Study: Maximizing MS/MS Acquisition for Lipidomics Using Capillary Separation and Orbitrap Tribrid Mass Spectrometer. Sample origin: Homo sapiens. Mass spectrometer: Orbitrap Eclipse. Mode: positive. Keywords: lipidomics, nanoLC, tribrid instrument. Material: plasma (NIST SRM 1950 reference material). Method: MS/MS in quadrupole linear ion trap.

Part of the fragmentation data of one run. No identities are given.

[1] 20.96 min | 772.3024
184.040; 100% | 490.138; 29% | 268.167; 26% | 238.992; 25% | 489.812; 22% | 225.056; 20% | 534.101; 19% | 299.081; 18% | 294.286; 17% | 220.991; 16% | 68.945; 16% | 490.489; 13% | 97.066; 12% | 83.102; 11% | 148.953; 11% | 167.108; 10% | 533.702; 10% | 711.924; 7% | 294.773; 7% | 728.275; 7% | 73.970; 6% | 316.155; 6% | 369.168; 6% | 507.003; 6% | 589.327; 6% | 86.010; 5% | 295.125; 5% | 464.677; 5% | 534.457; 4% | 111.079; 4% | 146.890; 4% | 71.083; 4% | 313.095; 4% | 314.365; 4% | 280.904; 4% | 491.178; 4%

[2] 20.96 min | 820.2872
184.036; 100% | 98.129; 33% | 71.014; 19% | 185.042; 13% | 735.428; 13% | 99.071; 12% | 81.039; 11% | 761.557; 11% | 760.070; 11% | 125.103; 11% | 641.090; 10% | 95.027; 10% | 70.037; 9% | 371.179; 9% | 554.893; 9% | 97.071; 9% | 753.238; 8% | 387.316; 8% | 636.617; 8% | 282.109; 8% | 266.951; 7% | 745.080; 7% | 489.760; 7% | 775.997; 6% | 86.076; 6% | 174.937; 6% | 165.077; 6% | 457.312; 6% | 443.726; 6% | 786.076; 6% | 770.118; 6% | 414.870; 6% | 438.016; 6% | 697.470; 6% | 283.170; 6% | 464.055; 6%

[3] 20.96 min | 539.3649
483.337; 100% | 427.318; 19% | 301.144; 5% | 497.167; 4% | 300.096; 4% | 298.864; 3% | 417.976; 3% | 441.297; 3% | 302.273; 2% | 371.262; 2%

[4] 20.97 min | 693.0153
550.918; 100% | 508.806; 73% | 466.997; 52% | 382.807; 47% | 523.885; 43% | 424.718; 40% | 481.944; 38% | 632.786; 34% | 466.676; 30% | 426.017; 28% | 509.958; 27% | 568.123; 27% | 551.873; 26% | 523.044; 23% | 592.323; 23% | 506.819; 22% | 441.256; 22% | 439.678; 21% | 354.757; 21% | 483.001; 21% | 524.882; 21% | 327.961; 20% | 184.123; 18% | 583.075; 18% | 633.144; 18% | 582.757; 17% | 329.401; 16% | 462.989; 16% | 453.723; 15% | 481.280; 14% | 556.080; 14% | 647.047; 14% | 482.278; 14% | 425.134; 14% | 507.367; 13% | 104.109; 13%

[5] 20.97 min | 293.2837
148.966; 100% | 122.972; 100% | 100.998; 75% | 57.009; 19% | 70.990; 16% | 85.012; 15% | 59.031; 14% | 109.066; 14% | 68.997; 13% | 97.062; 11% | 94.995; 11% | 197.098; 10% | 83.032; 10% | 167.111; 9% | 111.119; 9% | 163.123; 8% | 139.069; 7% | 181.051; 7% | 193.118; 7% | 152.986; 6% | 133.153; 6% | 237.064; 6% | 137.133; 5% | 219.147; 5% | 173.040; 5% | 54.902; 4% | 177.068; 4% | 233.190; 4% | 265.222; 4% | 191.146; 4% | 135.132; 4% | 125.064; 4% | 165.042; 4% | 131.121; 4% | 151.018; 3% | 145.030; 3%

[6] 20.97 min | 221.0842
148.989; 100% | 73.057; 23% | 91.068; 17% | 176.958; 8% | 74.973; 8% | 208.946; 7% | 56.958; 5% | 95.047; 5% | 44.918; 5% | 121.057; 5% | 181.075; 4% | 205.161; 4% | 139.030; 4% | 109.022; 4% | 92.014; 3% | 54.944; 3% | 89.051; 3% | 68.966; 3% | 163.016; 3% | 111.037; 3% | 73.958; 3% | 135.106; 2%

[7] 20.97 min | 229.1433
99.991; 100% | 69.037; 18% | 114.091; 14% | 115.142; 9% | 55.013; 8% | 88.094; 7% | 83.058; 5% | 107.991; 5% | 151.044; 5% | 56.908; 4% | 142.097; 4% | 94.977; 3% | 109.016; 3% | 211.077; 3% | 123.118; 3% | 72.987; 3% | 97.025; 3% | 67.024; 3%

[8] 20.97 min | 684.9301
358.948; 100% | 430.118; 89% | 359.901; 86% | 356.103; 78% | 511.061; 51% | 354.959; 49% | 552.946; 46% | 476.792; 43% | 225.112; 41% | 518.730; 35% | 72.994; 30% | 429.039; 29% | 285.936; 28% | 298.921; 24% | 342.048; 20% | 534.745; 18% | 238.988; 16% | 468.811; 16% | 519.230; 16% | 167.006; 16% | 221.147; 15% | 532.954; 15% | 239.897; 14% | 507.798; 13% | 300.039; 12% | 491.686; 12% | 415.126; 12% | 529.009; 12% | 344.914; 12% | 620.918; 12% | 621.329; 12% | 149.002; 11% | 222.044; 10% | 649.397; 10% | 150.099; 10% | 627.529; 9%

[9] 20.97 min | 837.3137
265.157; 100% | 123.012; 64% | 184.062; 49% | 111.103; 42% | 98.062; 40% | 804.104; 40% | 455.402; 37% | 86.001; 34% | 149.099; 32% | 701.735; 30% | 636.359; 30% | 641.350; 29% | 501.268; 25% | 516.033; 25% | 560.080; 25% | 470.572; 24% | 639.591; 24% | 820.867; 23% | 357.084; 23% | 301.053; 21% | 415.271; 21% | 577.334; 21% | 330.391; 20% | 554.969; 20% | 307.114; 20% | 168.934; 19% | 604.167; 19% | 534.189; 19% | 405.035; 19% | 428.763; 18% | 483.552; 18% | 312.122; 18% | 713.476; 18% | 521.265; 17% | 82.982; 17% | 279.997; 17%

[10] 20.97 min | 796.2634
184.059; 100% | 613.574; 9% | 293.212; 6% | 99.050; 3% | 287.064; 3% | 349.085; 3% | 386.809; 3% | 534.262; 3% | 659.030; 3% | 737.434; 3% | 283.137; 3% | 339.159; 3% | 626.878; 3% | 479.014; 3% | 698.509; 2% | 614.235; 2% | 751.700; 2% | 582.092; 2% | 622.121; 2% | 412.272; 2% | 254.300; 2%

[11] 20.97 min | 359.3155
303.132; 100% | 99.045; 74% | 100.055; 30% | 56.966; 17% | 270.166; 11% | 69.096; 7% | 54.942; 6% | 177.092; 6% | 341.197; 5% | 83.088; 4% | 81.031; 4% | 71.038; 4% | 95.067; 4% | 149.072; 3% | 202.119; 3% | 269.135; 3% | 85.067; 3% | 90.997; 3% | 123.062; 3% | 226.052; 2% | 137.156; 2% | 72.968; 2% | 225.157; 2% | 97.067; 2% | 111.122; 2%

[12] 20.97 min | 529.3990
184.051; 100% | 104.118; 76% | 473.337; 36% | 511.467; 18% | 472.323; 8% | 417.284; 5% | 86.002; 4% | 346.366; 3% | 416.170; 2%

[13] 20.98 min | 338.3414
56.955; 100% | 284.042; 76% | 83.046; 63% | 97.075; 57% | 283.229; 54% | 85.047; 48% | 305.326; 42% | 69.056; 42% | 95.073; 41% | 98.083; 39% | 84.057; 38% | 71.045; 37% | 323.171; 35% | 69.941; 33% | 111.082; 33% | 54.984; 30% | 96.075; 28% | 81.116; 27% | 123.084; 27% | 270.314; 27% | 72.029; 26% | 100.071; 25% | 57.924; 23% | 82.047; 22% | 112.053; 20% | 120.993; 20% | 210.205; 19% | 109.132; 19% | 102.058; 19% | 322.219; 18% | 150.102; 17% | 135.175; 17% | 213.197; 15% | 177.149; 14% | 124.985; 14% | 107.045; 14%

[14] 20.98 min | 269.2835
99.052; 100% | 54.962; 37% | 56.966; 13% | 69.067; 13% | 97.027; 8% | 83.091; 7% | 81.013; 7% | 70.995; 6% | 109.012; 5% | 213.022; 4% | 121.122; 4% | 195.128; 4% | 95.106; 3% | 123.025; 3% | 85.019; 3% | 125.104; 3% | 107.141; 2% | 241.089; 2%

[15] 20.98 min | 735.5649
184.119; 100% | 185.063; 16% | 183.775; 5% | 86.074; 2%

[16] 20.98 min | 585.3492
473.247; 100% | 529.376; 30% | 417.191; 11%

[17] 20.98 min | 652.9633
581.306; 100% | 637.306; 44% | 553.934; 34% | 526.902; 20% | 525.190; 20% | 469.746; 20% | 511.897; 16% | 585.941; 14% | 427.782; 12% | 385.686; 10% | 525.504; 6% | 441.919; 5% | 484.881; 5% | 401.865; 4% | 357.688; 4% | 386.147; 4% | 358.056; 4% | 443.009; 4% | 529.852; 3% | 383.666; 3% | 581.906; 3% | 184.088; 3% | 314.273; 3% | 385.015; 3% | 426.817; 3% | 372.671; 3% | 393.097; 3% | 543.924; 3% | 515.869; 2% | 401.100; 2% | 442.700; 2% | 582.386; 2% | 427.134; 2% | 484.453; 2%

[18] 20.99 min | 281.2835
266.992; 100% | 85.048; 91% | 69.035; 83% | 90.969; 75% | 56.972; 65% | 81.047; 58% | 82.999; 50% | 97.136; 49% | 109.100; 48% | 71.017; 45% | 123.056; 38% | 151.022; 37% | 111.039; 31% | 239.117; 29% | 107.096; 28% | 67.041; 28% | 225.182; 24% | 135.009; 24% | 148.971; 22% | 221.189; 21% | 263.261; 21% | 133.098; 20% | 73.051; 18% | 119.052; 16% | 207.060; 15% | 98.925; 14% | 127.167; 14% | 54.975; 12% | 235.131; 11% | 229.155; 11% | 112.880; 11% | 155.059; 9% | 93.055; 9% | 193.124; 9% | 253.287; 9% | 42.953; 9%

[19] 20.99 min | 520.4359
184.089; 100% | 104.106; 61% | 102.127; 26% | 502.386; 15% | 86.101; 8% | 383.310; 6% | 158.964; 4% | 160.025; 2% | 124.969; 2% | 161.057; 2% | 258.122; 2%

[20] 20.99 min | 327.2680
99.038; 100% | 57.036; 36% | 232.960; 25% | 153.049; 18% | 175.022; 16% | 95.067; 16% | 251.071; 14% | 215.192; 13% | 309.250; 12% | 229.098; 11% | 85.069; 10% | 81.049; 10% | 66.972; 9% | 159.044; 9% | 71.034; 9% | 109.079; 8% | 97.130; 8% | 271.205; 7% | 121.146; 5% | 170.938; 5% | 267.139; 5% | 285.194; 5% | 152.095; 4% | 123.073; 4% | 111.065; 4% | 83.053; 4% | 119.025; 4% | 149.169; 4% | 172.958; 4% | 228.032; 4% | 144.883; 4% | 69.039; 4% | 137.159; 4% | 227.107; 3% | 88.025; 3% | 54.919; 3%

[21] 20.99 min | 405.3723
71.044; 100% | 56.967; 79% | 111.043; 42% | 149.038; 23% | 363.238; 15% | 387.279; 13% | 95.083; 12% | 223.089; 11% | 298.103; 9% | 225.838; 7% | 123.166; 6% | 241.042; 6% | 143.033; 6% | 82.982; 5% | 109.053; 5% | 227.959; 5% | 121.157; 5% | 227.029; 4% | 349.050; 4% | 226.177; 4% | 151.092; 4% | 217.153; 4% | 165.029; 4% | 135.049; 4% | 222.142; 4% | 167.063; 4% | 99.050; 3% | 193.148; 3% | 345.263; 3% | 68.901; 3% | 163.135; 3% | 293.213; 3% | 291.960; 3% | 158.897; 3% | 166.041; 3% | 55.059; 3%

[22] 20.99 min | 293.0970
123.068; 100% | 149.041; 81% | 101.058; 79% | 57.020; 22% | 97.068; 14% | 85.058; 12% | 95.090; 11% | 233.215; 10% | 68.996; 10% | 137.093; 10% | 58.896; 9% | 237.109; 9% | 197.003; 8% | 80.904; 8% | 109.029; 8% | 135.176; 8% | 209.203; 8% | 83.020; 7% | 275.321; 7% | 107.122; 7% | 138.985; 7% | 179.179; 6% | 223.284; 6% | 153.119; 5% | 274.929; 5% | 93.030; 5% | 105.094; 5% | 201.176; 4% | 187.045; 4% | 131.110; 4% | 207.141; 4% | 121.018; 4% | 113.094; 4% | 110.966; 4% | 173.121; 4% | 194.847; 4%

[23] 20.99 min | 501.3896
389.216; 100% | 445.238; 57% | 123.127; 33% | 83.092; 16% | 333.158; 14% | 55.974; 10% | 125.107; 10% | 84.056; 8% | 381.434; 6% | 159.047; 6% | 122.028; 5% | 74.080; 5% | 112.000; 4% | 186.973; 4% | 86.062; 4% | 81.072; 4% | 239.160; 4% | 107.129; 4% | 170.106; 3% | 55.002; 3% | 139.056; 3% | 360.407; 3% | 140.046; 2% | 444.378; 2%

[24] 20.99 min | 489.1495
377.254; 100% | 433.290; 65% | 328.224; 15% | 104.980; 15% | 123.058; 13% | 321.227; 13% | 411.113; 12% | 320.881; 11% | 119.063; 8% | 327.229; 7% | 400.993; 6% | 471.338; 5% | 149.088; 3% | 418.887; 3% | 358.981; 3% | 120.084; 3% | 348.153; 2% | 184.001; 2% | 429.440; 2% | 135.145; 2% | 393.203; 2% | 108.981; 2% | 264.908; 2% | 71.037; 2% | 165.106; 2% | 127.103; 2% | 265.270; 2% | 416.299; 2% | 94.981; 2%

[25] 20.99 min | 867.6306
449.461; 100% | 667.581; 68% | 311.333; 18% | 384.387; 16% | 184.050; 15% | 123.127; 9% | 556.310; 8% | 356.211; 7% | 124.167; 6% | 269.097; 6% | 203.206; 5% | 441.484; 5% | 441.107; 4% | 145.002; 4% | 201.971; 4% | 184.968; 4% | 269.707; 4% | 754.764; 4% | 627.311; 4% | 501.361; 3% | 399.158; 3% | 94.918; 3% | 131.056; 3% | 287.075; 3% | 340.112; 3% | 541.880; 3% | 311.892; 3% | 402.430; 2% | 216.201; 2% | 452.954; 2% | 789.408; 2% | 476.809; 2% | 80.886; 2% | 466.449; 2% | 599.021; 2% | 807.652; 2%

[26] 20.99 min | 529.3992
183.991; 100% | 104.072; 73% | 474.301; 47% | 185.003; 30% | 512.433; 26% | 418.129; 25% | 105.119; 23% | 473.228; 8% | 86.060; 5% | 369.208; 5% | 457.374; 5% | 417.173; 4% | 389.330; 4% | 362.129; 3% | 347.322; 3% | 94.907; 3% | 401.051; 3% | 101.029; 3% | 258.091; 2% | 57.001; 2% | 495.363; 2% | 101.993; 2% | 111.090; 2% | 285.312; 2% | 513.519; 2%

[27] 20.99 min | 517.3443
363.195; 100% | 419.209; 41% | 307.105; 18% | 187.028; 9% | 475.262; 7% | 102.077; 5% | 405.177; 3% | 251.021; 3% | 133.099; 2% | 461.199; 2% | 499.473; 2%

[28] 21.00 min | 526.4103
471.319; 100% | 415.274; 19% | 359.260; 2%

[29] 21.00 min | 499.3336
186.984; 100% | 444.244; 62% | 74.067; 45% | 388.212; 20% | 139.048; 10% | 203.015; 9% | 443.265; 6% | 167.008; 5% | 205.012; 4% | 109.050; 4% | 387.296; 4% | 102.084; 3% | 58.993; 3% | 483.239; 3% | 359.420; 3% | 227.260; 2% | 447.234; 2%

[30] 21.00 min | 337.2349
56.889; 100% | 87.026; 90% | 249.069; 89% | 221.042; 88% | 95.053; 87% | 109.062; 83% | 281.121; 74% | 81.006; 73% | 71.034; 65% | 83.073; 60% | 123.116; 60% | 277.134; 57% | 59.015; 55% | 97.094; 47% | 231.171; 42% | 85.096; 42% | 137.085; 38% | 157.087; 35% | 66.961; 34% | 227.186; 31% | 319.370; 26% | 161.152; 25% | 175.102; 24% | 55.000; 24% | 107.011; 23% | 111.008; 22% | 151.103; 20% | 242.982; 19% | 210.940; 17% | 201.151; 17% | 131.011; 17% | 320.070; 17% | 163.041; 16% | 144.941; 16% | 318.932; 16% | 291.277; 16%

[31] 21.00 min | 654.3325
581.303; 100% | 637.287; 56% | 525.111; 16% | 119.157; 8% | 312.303; 7% | 314.328; 6% | 605.419; 6% | 636.468; 5% | 583.408; 5% | 393.340; 5% | 427.925; 4% | 441.259; 4% | 457.293; 4% | 542.353; 4% | 356.096; 4% | 514.750; 4% | 264.244; 4% | 471.199; 4% | 513.260; 4% | 189.184; 4% | 258.119; 4% | 553.916; 3% | 268.287; 3% | 198.154; 3% | 489.709; 3% | 357.928; 3% | 359.964; 3% | 184.117; 3% | 594.503; 3% | 310.888; 3% | 373.015; 3% | 582.329; 3% | 525.872; 3% | 185.027; 3% | 183.789; 3% | 467.717; 2%

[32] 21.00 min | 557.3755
347.162; 100% | 403.272; 59% | 99.097; 34% | 291.146; 19% | 459.276; 15% | 455.355; 12% | 124.982; 11% | 539.422; 8% | 445.236; 6% | 501.398; 5% | 346.773; 4% | 455.769; 4% | 74.046; 4% | 81.039; 4% | 441.403; 3% | 329.405; 3% | 339.254; 3% | 85.016; 3% | 109.092; 2% | 402.729; 2% | 427.084; 2% | 295.038; 2% | 234.889; 2% | 177.104; 2% | 403.709; 2%

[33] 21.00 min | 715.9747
426.797; 100% | 468.926; 88% | 510.949; 86% | 579.063; 71% | 605.988; 51% | 483.843; 45% | 514.877; 44% | 542.929; 39% | 399.753; 36% | 441.844; 35% | 384.970; 32% | 356.851; 31% | 564.872; 21% | 400.771; 21% | 591.887; 18% | 425.774; 18% | 495.779; 16% | 715.982; 15% | 563.984; 14% | 536.835; 13% | 515.858; 11% | 592.220; 10% | 467.887; 9% | 511.847; 8% | 479.747; 8% | 398.763; 8% | 472.815; 8% | 371.839; 8% | 440.756; 8% | 538.029; 8% | 383.687; 7% | 526.853; 7% | 494.839; 7% | 521.808; 6% | 356.407; 6% | 551.789; 6%

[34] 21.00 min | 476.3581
238.987; 100% | 225.061; 92% | 299.081; 89% | 369.060; 82% | 221.109; 81% | 295.082; 74% | 364.216; 62% | 148.998; 56% | 166.995; 47% | 381.283; 34% | 308.037; 21% | 363.175; 20% | 313.043; 18% | 281.070; 16% | 307.112; 14% | 72.992; 13% | 420.320; 13% | 355.070; 12% | 227.079; 11% | 91.070; 10% | 285.032; 8% | 251.061; 7% | 117.008; 6% | 158.940; 5% | 56.911; 3% | 223.016; 3% | 339.327; 3% | 252.053; 3% | 229.009; 3% | 238.004; 3% | 419.323; 3% | 300.331; 2% | 119.080; 2% | 387.150; 2% | 265.181; 2% | 166.123; 2%

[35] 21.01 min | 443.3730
238.994; 100% | 221.103; 73% | 387.270; 29% | 149.029; 25% | 167.076; 22% | 299.197; 14% | 73.009; 13% | 355.031; 10% | 69.027; 10% | 425.432; 9% | 201.045; 9% | 90.980; 7% | 164.956; 7% | 109.122; 7% | 331.139; 7% | 81.030; 7% | 298.762; 6% | 285.158; 6% | 94.921; 6% | 202.955; 6% | 111.091; 6% | 281.149; 5% | 56.926; 5% | 354.167; 5% | 137.015; 4% | 134.897; 3% | 185.001; 3% | 119.060; 3% | 121.105; 3% | 158.903; 3% | 179.073; 3% | 83.062; 3% | 343.296; 3% | 283.082; 3% | 177.014; 3% | 128.118; 3%

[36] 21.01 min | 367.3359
197.020; 100% | 349.187; 18% | 311.205; 13% | 56.929; 13% | 95.121; 9% | 255.168; 8% | 81.018; 8% | 58.989; 8% | 69.012; 8% | 159.071; 7% | 111.051; 7% | 83.061; 6% | 97.082; 6% | 109.098; 6% | 85.005; 6% | 243.891; 5% | 123.080; 5% | 213.174; 5% | 71.020; 4% | 145.053; 4% | 331.205; 3% | 134.953; 3% | 173.092; 3% | 132.989; 3% | 149.150; 3% | 147.034; 3% | 201.810; 3% | 121.068; 3% | 225.999; 3% | 125.051; 3% | 293.097; 3% | 215.094; 3% | 99.123; 3% | 306.972; 3% | 66.970; 3% | 202.179; 3%

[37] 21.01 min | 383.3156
56.977; 100% | 95.028; 90% | 71.063; 82% | 85.120; 68% | 81.099; 65% | 356.762; 62% | 123.079; 56% | 97.091; 53% | 109.037; 47% | 58.969; 45% | 83.049; 44% | 338.364; 41% | 184.164; 34% | 366.356; 33% | 111.110; 32% | 212.984; 26% | 268.297; 26% | 102.087; 25% | 67.060; 23% | 68.952; 23% | 201.940; 22% | 328.080; 21% | 267.232; 20% | 117.084; 19% | 367.249; 19% | 110.134; 19% | 135.007; 18% | 321.338; 18% | 72.042; 18% | 86.093; 18% | 58.033; 17% | 336.091; 17% | 180.078; 16% | 343.279; 15% | 206.209; 14% | 337.358; 14%

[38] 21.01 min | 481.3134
422.303; 100% | 133.027; 44% | 341.232; 41% | 104.052; 39% | 184.080; 28% | 447.388; 26% | 89.069; 25% | 142.006; 18% | 283.173; 16% | 429.359; 14% | 464.447; 12% | 366.262; 12% | 421.216; 11% | 71.018; 9% | 81.096; 8% | 83.077; 8% | 135.115; 7% | 56.982; 7% | 447.751; 6% | 465.654; 6% | 226.015; 5% | 108.970; 5% | 143.041; 5% | 123.028; 5% | 408.313; 4% | 189.089; 4% | 105.106; 4% | 209.128; 4% | 465.262; 4% | 195.081; 4% | 97.066; 4% | 84.908; 4% | 131.110; 4% | 72.039; 4% | 229.135; 4% | 400.310; 4%

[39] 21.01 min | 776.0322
510.970; 100% | 514.892; 64% | 542.869; 59% | 578.916; 55% | 426.891; 51% | 384.797; 46% | 468.860; 46% | 715.984; 36% | 605.993; 36% | 483.870; 29% | 441.711; 19% | 553.030; 18% | 515.856; 17% | 526.942; 16% | 591.869; 16% | 525.886; 15% | 356.964; 13% | 183.930; 12% | 716.363; 12% | 564.824; 11% | 467.729; 11% | 425.951; 11% | 563.970; 10% | 400.849; 9% | 254.254; 9% | 510.029; 8% | 442.732; 8% | 484.889; 8% | 400.110; 7% | 610.903; 7% | 472.674; 7% | 299.030; 7% | 358.952; 7% | 355.058; 7% | 399.711; 6% | 371.398; 6%

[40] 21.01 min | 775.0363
509.991; 100% | 578.061; 72% | 425.860; 56% | 467.828; 53% | 541.928; 52% | 482.817; 44% | 604.909; 37% | 714.894; 35% | 513.792; 35% | 715.238; 33% | 590.813; 29% | 440.924; 29% | 383.961; 27% | 525.874; 23% | 355.889; 22% | 441.846; 20% | 563.943; 19% | 424.760; 18% | 494.922; 17% | 508.968; 16% | 551.891; 16% | 524.921; 13% | 468.193; 12% | 591.285; 12% | 583.842; 11% | 398.892; 11% | 466.662; 9% | 578.856; 9% | 82.943; 8% | 483.761; 8% | 439.787; 8% | 536.926; 8% | 239.087; 8% | 354.838; 8% | 429.749; 8% | 535.984; 8%
